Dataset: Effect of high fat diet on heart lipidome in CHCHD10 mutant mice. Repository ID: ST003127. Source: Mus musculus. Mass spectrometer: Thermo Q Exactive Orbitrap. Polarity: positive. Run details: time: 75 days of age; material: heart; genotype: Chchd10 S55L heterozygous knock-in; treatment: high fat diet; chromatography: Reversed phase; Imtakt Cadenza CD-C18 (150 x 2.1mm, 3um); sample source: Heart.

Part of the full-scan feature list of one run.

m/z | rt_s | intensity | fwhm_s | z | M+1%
924.799 | 1445 | 5.4e8 | 11 | 1 | 64
950.814 | 1445 | 2.3e8 | 11 | 1 | 67
886.784 | 1445 | 3.6e7 | 10 | 1 | 62
834.753 | 1445 | 1.7e7 | 11 | 1 | 58
929.754 | 1445 | 1.5e7 | 8 | 1 | 56
912.799 | 1445 | 1.3e7 | 10 | 1 | 71
1008.893 | 1445 | 1.2e7 | 11 | 1 | 78
994.877 | 1445 | 8.2e6 | 12 | 1 | 69
955.770 | 1445 | 7.1e6 | 10 | 1 | 55
976.830 | 1446 | 4.0e7 | 20 | 1 | 69
1000.830 | 1446 | 1.4e7 | 20 | 1 | 65
829.797 | 1450 | 2.9e8 | 10 | 1 | 56
828.790 | 1450 | 1.9e7 | 8 | - | -
899.875 | 1450 | 1.0e7 | 6 | - | -
913.889 | 1450 | 9.1e6 | 8 | 1 | 63
822.753 | 1451 | 1.1e8 | 11 | 1 | 56
905.754 | 1451 | 2.4e7 | 14 | - | -
900.799 | 1452 | 2.0e9 | 12 | 1 | 64
984.894 | 1452 | 4.5e7 | 13 | 1 | 67
970.878 | 1452 | 3.2e7 | 13 | 1 | 80
601.518 | 1452 | 2.7e7 | 10 | 1 | 44
603.534 | 1452 | 9.8e6 | 11 | 1 | 46
570.546 | 1452 | 7.4e6 | 10 | 1 | 43
857.758 | 1452 | 6.6e6 | 11 | 1 | 73
901.728 | 1452 | 6.2e6 | 13 | - | -
874.784 | 1454 | 2.0e9 | 11 | 1 | 61
958.877 | 1454 | 5.1e7 | 12 | 1 | 72
932.860 | 1454 | 1.9e7 | 13 | 1 | 74
796.737 | 1454 | 1.8e7 | 12 | 1 | 62
575.502 | 1454 | 1.7e7 | 11 | 1 | 46
577.519 | 1454 | 1.2e7 | 11 | 1 | 41
848.769 | 1455 | 6.0e8 | 12 | 1 | 60
879.739 | 1455 | 2.3e7 | 13 | 1 | 52
900.891 | 1455 | 8.9e6 | 7 | 1 | 85
944.862 | 1456 | 4.0e7 | 12 | 1 | 70
918.846 | 1456 | 1.7e7 | 13 | 1 | 62
906.753 | 1456 | 1.3e7 | 16 | - | -
931.852 | 1456 | 8.2e6 | 12 | - | -
883.771 | 1456 | 7.1e6 | 10 | 1 | 71
1002.845 | 1460 | 8.0e6 | 24 | 1 | 65
1010.908 | 1461 | 8.0e6 | 16 | 1 | 62
836.769 | 1462 | 1.9e7 | 10 | 1 | 60
810.753 | 1462 | 1.0e7 | 11 | 1 | 48
952.830 | 1463 | 2.0e8 | 11 | 1 | 65
888.800 | 1463 | 6.9e7 | 10 | 1 | 67
862.785 | 1463 | 5.1e7 | 8 | 1 | 56
978.845 | 1463 | 4.0e7 | 12 | 1 | 68
914.815 | 1463 | 3.0e7 | 10 | 1 | 69
926.814 | 1464 | 3.0e8 | 20 | 1 | 66
931.771 | 1464 | 9.3e6 | 11 | 1 | 55
957.786 | 1464 | 6.3e6 | 10 | 1 | 57
932.863 | 1469 | 1.2e7 | 12 | - | -
1004.859 | 1469 | 7.2e6 | 19 | 1 | 55
902.815 | 1472 | 2.0e9 | 12 | 1 | 64
876.800 | 1472 | 1.9e9 | 11 | 1 | 62
928.830 | 1472 | 2.9e8 | 14 | 1 | 66
960.893 | 1472 | 5.0e7 | 12 | 1 | 66
986.909 | 1472 | 4.7e7 | 13 | 1 | 68
577.518 | 1472 | 4.2e7 | 11 | 1 | 38
946.878 | 1472 | 4.0e7 | 12 | 1 | 70
603.534 | 1472 | 3.8e7 | 10 | 1 | 43
972.893 | 1472 | 3.6e7 | 13 | 1 | 68
907.770 | 1472 | 2.6e7 | 16 | 1 | 40
881.755 | 1472 | 1.7e7 | 17 | 1 | 62
1012.925 | 1472 | 6.4e6 | 16 | 1 | 67
850.784 | 1473 | 7.2e8 | 11 | 1 | 57
934.877 | 1473 | 2.2e7 | 11 | 1 | 59
920.861 | 1473 | 1.9e7 | 11 | 1 | 69
551.502 | 1473 | 1.4e7 | 8 | 1 | 35
934.821 | 1473 | 7.8e6 | 13 | 1 | 88
824.769 | 1474 | 9.2e7 | 10 | 1 | 60
908.810 | 1474 | 1.9e7 | 10 | 1 | 72
882.796 | 1475 | 8.4e6 | 10 | - | -
883.797 | 1475 | 7.6e6 | 7 | - | -
855.739 | 1475 | 6.3e6 | 13 | - | -
910.820 | 1481 | 2.4e7 | 13 | 1 | 67
942.845 | 1481 | 7.8e6 | 14 | 1 | 71
954.846 | 1482 | 1.0e8 | 13 | 1 | 62
890.816 | 1482 | 6.2e7 | 10 | 1 | 63
916.831 | 1482 | 3.8e7 | 11 | 1 | 62
864.800 | 1482 | 3.3e7 | 10 | 1 | 61
980.861 | 1482 | 2.7e7 | 13 | 1 | 65
884.805 | 1482 | 1.4e7 | 12 | 1 | 63
838.784 | 1482 | 8.5e6 | 11 | 1 | 55
858.789 | 1482 | 7.9e6 | 10 | 1 | 61
886.821 | 1487 | 1.4e7 | 23 | 1 | 64
369.351 | 1488 | 3.6e7 | 8 | 1 | 28
690.617 | 1488 | 3.1e7 | 8 | 1 | 49
860.805 | 1488 | 2.8e7 | 10 | 1 | 63
834.789 | 1490 | 1.2e7 | 10 | 1 | 56
956.861 | 1491 | 5.0e7 | 23 | 1 | 61
930.846 | 1492 | 2.9e8 | 12 | 1 | 65
974.909 | 1492 | 2.1e7 | 11 | 1 | 79
935.800 | 1492 | 8.2e6 | 16 | - | -
1014.938 | 1492 | 7.0e6 | 12 | 1 | 71
904.831 | 1493 | 1.1e9 | 12 | 1 | 62
878.816 | 1493 | 6.5e8 | 10 | 1 | 62
988.924 | 1493 | 2.9e7 | 12 | 1 | 66
909.785 | 1493 | 2.3e7 | 14 | 1 | 50
605.549 | 1493 | 1.8e7 | 10 | 1 | 44
948.892 | 1493 | 1.6e7 | 10 | 1 | 61
936.838 | 1493 | 1.5e7 | 11 | 1 | 74
603.534 | 1493 | 9.6e6 | 14 | - | -
579.534 | 1493 | 8.3e6 | 11 | 1 | 45
962.907 | 1494 | 2.0e7 | 11 | 1 | 66
852.800 | 1496 | 1.2e8 | 11 | 1 | 59
883.771 | 1496 | 1.2e7 | 16 | 1 | 58
938.851 | 1501 | 1.5e7 | 13 | 1 | 68
982.874 | 1501 | 1.2e7 | 31 | 1 | 75
944.861 | 1502 | 8.6e6 | 13 | 1 | 73
918.846 | 1503 | 2.0e7 | 11 | 1 | 64
912.835 | 1503 | 1.9e7 | 17 | 1 | 64
666.617 | 1503 | 1.2e7 | 8 | 1 | 47
892.831 | 1504 | 1.7e7 | 10 | 1 | 66
862.821 | 1508 | 5.3e7 | 10 | 1 | 61
589.555 | 1508 | 8.1e6 | 8 | 1 | 41
867.777 | 1508 | 6.3e6 | 8 | 1 | 61
836.805 | 1509 | 3.4e7 | 7 | 1 | 55
888.837 | 1509 | 2.3e7 | 10 | 1 | 62
563.539 | 1509 | 1.4e7 | 8 | 1 | 38
984.893 | 1510 | 1.2e7 | 11 | 1 | 75
932.862 | 1511 | 1.4e8 | 8 | 1 | 68
958.877 | 1511 | 4.7e7 | 11 | 1 | 69
937.817 | 1511 | 9.0e6 | 8 | 1 | 37
810.790 | 1511 | 6.0e6 | 8 | 1 | 60
906.847 | 1513 | 2.2e8 | 7 | 1 | 63
964.871 | 1513 | 7.1e6 | 8 | 1 | 61
911.802 | 1514 | 1.4e7 | 8 | 1 | 56
880.831 | 1515 | 4.7e7 | 8 | 1 | 63
914.852 | 1517 | 1.1e7 | 13 | 1 | 62
966.883 | 1519 | 6.8e6 | 11 | 1 | 73
940.867 | 1520 | 1.0e7 | 14 | 1 | 68
946.877 | 1521 | 6.8e6 | 11 | 1 | 67
369.351 | 1522 | 1.9e7 | 7 | 1 | 29
916.868 | 1526 | 8.3e6 | 11 | 1 | 68
890.853 | 1527 | 1.6e7 | 10 | 1 | 63
591.571 | 1527 | 6.3e6 | 8 | 1 | 43
864.837 | 1528 | 2.7e7 | 8 | 1 | 60
960.894 | 1528 | 1.9e7 | 10 | 1 | 69
986.909 | 1528 | 9.5e6 | 11 | 1 | 73
838.821 | 1529 | 8.3e6 | 8 | 1 | 58
934.878 | 1531 | 2.2e7 | 8 | 1 | 68
908.862 | 1533 | 8.5e6 | 10 | 1 | 60
1195.124 | 1538 | 1.5e7 | 9 | 1 | 92
918.884 | 1545 | 7.0e6 | 11 | 1 | 74
892.868 | 1547 | 8.9e6 | 9 | 1 | 65
786.599 | 1653 | 4.0e7 | 6 | 1 | 48
788.614 | 1653 | 1.6e7 | 9 | 1 | 44
810.599 | 1654 | 2.4e7 | 6 | 1 | 51
758.568 | 1654 | 1.3e7 | 5 | 1 | 46
760.584 | 1654 | 1.0e7 | 6 | 1 | 48
834.599 | 1654 | 9.0e6 | 6 | 1 | 45
784.583 | 1654 | 9.0e6 | 6 | 1 | 55
782.568 | 1655 | 8.2e6 | 6 | 1 | 48
